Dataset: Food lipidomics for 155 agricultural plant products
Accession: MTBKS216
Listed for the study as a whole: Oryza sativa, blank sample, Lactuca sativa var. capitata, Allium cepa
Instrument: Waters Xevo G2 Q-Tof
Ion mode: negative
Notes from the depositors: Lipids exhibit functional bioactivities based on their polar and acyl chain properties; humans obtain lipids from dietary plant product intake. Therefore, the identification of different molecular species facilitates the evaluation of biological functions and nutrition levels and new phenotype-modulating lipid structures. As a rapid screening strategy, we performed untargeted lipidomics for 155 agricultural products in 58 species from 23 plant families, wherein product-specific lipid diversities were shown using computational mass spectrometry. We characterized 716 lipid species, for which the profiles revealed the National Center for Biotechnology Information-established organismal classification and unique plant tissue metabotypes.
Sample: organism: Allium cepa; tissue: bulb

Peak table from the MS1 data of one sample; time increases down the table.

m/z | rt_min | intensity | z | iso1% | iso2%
200.8592 | 3.13 | 1.9e2 | - | - | -
670.4569 | 3.14 | 4.9e2 | - | - | -
696.4707 | 3.15 | 1.9e2 | - | - | -
137.0108 | 3.15 | 4.1e2 | - | - | -
610.3896 | 3.15 | 5.0e2 | - | - | -
162.8402 | 3.16 | 4.9e2 | - | - | -
257.8196 | 3.16 | 4.0e2 | - | - | -
223.8425 | 3.16 | 3.1e2 | - | - | -
144.8773 | 3.16 | 2.7e2 | - | - | -
697.4869 | 3.17 | 3.5e2 | - | - | -
124.0471 | 3.17 | 2.6e2 | - | - | -
199.8066 | 3.17 | 5.6e2 | - | - | -
261.8922 | 3.17 | 4.1e2 | - | - | -
767.4200 | 3.17 | 2.7e2 | - | - | -
101.9307 | 3.17 | 2.1e2 | - | - | -
136.0513 | 3.17 | 2.0e2 | - | - | -
318.7155 | 3.17 | 1.9e2 | - | - | -
670.4492 | 3.17 | 4.0e2 | - | - | -
144.9268 | 3.17 | 3.2e2 | - | - | -
123.0544 | 3.18 | 3.1e2 | - | - | -
225.8015 | 3.18 | 1.9e2 | - | - | -
200.8606 | 3.18 | 1.8e2 | - | - | -
610.3998 | 3.18 | 5.0e2 | - | - | -
199.8018 | 3.19 | 4.8e2 | - | - | -
257.8233 | 3.19 | 5.3e2 | - | - | -
106.0419 | 3.19 | 4.8e2 | - | - | -
167.8777 | 3.19 | 3.7e2 | - | - | -
159.9767 | 3.19 | 1.8e2 | - | - | -
842.5640 | 3.20 | 2.2e2 | - | - | -
137.0080 | 3.20 | 2.1e2 | - | - | -
693.4476 | 3.20 | 5.3e2 | - | - | -
694.4553 | 3.22 | 3.2e2 | - | - | -
691.4402 | 3.22 | 4.6e2 | - | - | -
670.4570 | 3.22 | 3.4e2 | - | - | -
225.7975 | 3.22 | 2.4e2 | - | - | -
767.4353 | 3.22 | 2.0e2 | - | - | -
320.7125 | 3.23 | 4.4e2 | - | - | -
263.8914 | 3.23 | 5.2e2 | - | - | -
101.9384 | 3.24 | 2.8e2 | - | - | -
299.8676 | 3.24 | 2.0e2 | - | - | -
